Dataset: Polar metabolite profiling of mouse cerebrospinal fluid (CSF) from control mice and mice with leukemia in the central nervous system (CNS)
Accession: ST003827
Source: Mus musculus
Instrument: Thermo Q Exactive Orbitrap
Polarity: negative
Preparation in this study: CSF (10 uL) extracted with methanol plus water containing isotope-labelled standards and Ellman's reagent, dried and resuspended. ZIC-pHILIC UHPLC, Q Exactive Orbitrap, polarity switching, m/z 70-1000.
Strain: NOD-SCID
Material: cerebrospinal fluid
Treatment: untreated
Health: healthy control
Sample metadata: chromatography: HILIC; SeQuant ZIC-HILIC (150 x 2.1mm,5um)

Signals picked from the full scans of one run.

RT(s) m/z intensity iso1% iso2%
15 135.030 1.1e7 - -
21 105.019 1.4e7 - -
23 135.030 1.1e7 - -
38 105.019 1.3e7 - -
39 135.030 1.1e7 - -
48 105.019 1.3e7 - -
71 105.019 1.3e7 - -
71 94.981 6.6e6 - -
78 135.030 9.7e6 - -
81 105.019 1.2e7 - -
89 94.981 6.5e6 - -
96 135.030 9.2e6 - -
99 105.019 1.1e7 - -
99 94.981 6.3e6 - -
105 311.169 1.8e7 19 5
106 298.943 1.1e8 4 5
106 297.153 2.6e7 - -
106 374.246 9.9e6 - -
106 265.148 6.1e6 - -
107 721.160 1.0e7 39 19
107 735.176 6.9e6 39 -
109 422.997 1.1e9 19 8
109 379.007 8.1e8 16 9
109 333.014 7.1e7 17 15
109 242.013 6.0e7 - -
109 350.976 5.4e7 13 10
109 306.986 4.5e7 13 9
109 227.021 3.2e7 8 6
109 850.006 1.6e7 - -
109 228.014 1.5e7 12 -
109 364.986 1.1e7 18 13
109 265.029 1.0e7 - -
109 347.035 7.9e6 22 -
109 94.114 6.5e6 - -
109 420.034 6.2e6 - -
110 153.997 2.0e8 7 4
110 847.006 1.8e8 39 23
112 226.018 3.4e8 - -
112 454.969 1.6e7 17 -
112 382.006 1.2e7 - -
112 332.006 1.1e7 - -
112 349.009 1.1e7 - -
112 105.019 9.3e6 - -
112 293.176 9.2e6 19 -
112 274.003 7.7e6 - -
112 152.989 7.5e6 - -
115 393.023 5.9e6 - -
116 547.963 5.7e7 23 -
118 549.959 2.1e7 - -
118 171.139 6.5e6 - -
120 157.123 1.3e7 9 -
125 143.108 8.9e6 10 -
126 161.036 2.0e7 8 -
126 214.018 1.8e7 9 4
126 258.008 1.1e7 10 5
126 184.020 7.2e6 8 -
126 168.984 6.7e6 - -
128 129.092 1.2e7 7 -
129 348.103 1.3e7 14 3
129 207.059 1.2e7 9 -
136 153.023 1.0e7 - -
139 94.981 6.8e6 - -
149 135.056 1.5e8 8 -
149 165.067 1.6e7 9 -
149 237.052 1.5e7 - -
149 461.041 1.1e7 21 4
150 121.041 1.3e7 - -
150 147.056 6.8e6 - -
152 149.036 8.9e6 8 -
155 178.992 1.6e8 - -
155 105.019 1.1e7 - -
155 135.030 8.8e6 - -
155 113.024 6.4e6 - -
165 83.014 9.9e6 5 -
168 105.019 1.0e7 - -
173 170.001 7.3e6 - -
174 138.020 5.7e6 - -
176 178.992 1.8e8 - -
176 193.008 6.4e7 8 -
176 169.992 3.1e7 - -
176 150.002 2.2e7 - -
176 122.007 1.5e7 5 5
177 222.982 7.0e7 - -
177 179.995 1.3e7 - -
177 180.988 7.8e6 - -
177 448.966 6.5e6 18 -
177 147.020 6.2e6 - -
179 100.040 5.8e6 - -
181 148.994 1.0e8 7 4
181 446.972 7.8e7 17 -
181 120.999 3.2e7 - -
181 164.989 8.4e6 - -
181 223.985 6.0e6 - -
182 227.020 9.0e6 11 -
189 121.030 1.2e7 - -
193 197.987 3.3e7 - -
193 94.981 6.5e6 - -
198 117.056 8.8e6 - -
200 135.030 1.5e7 - -
203 458.909 6.5e7 17 18
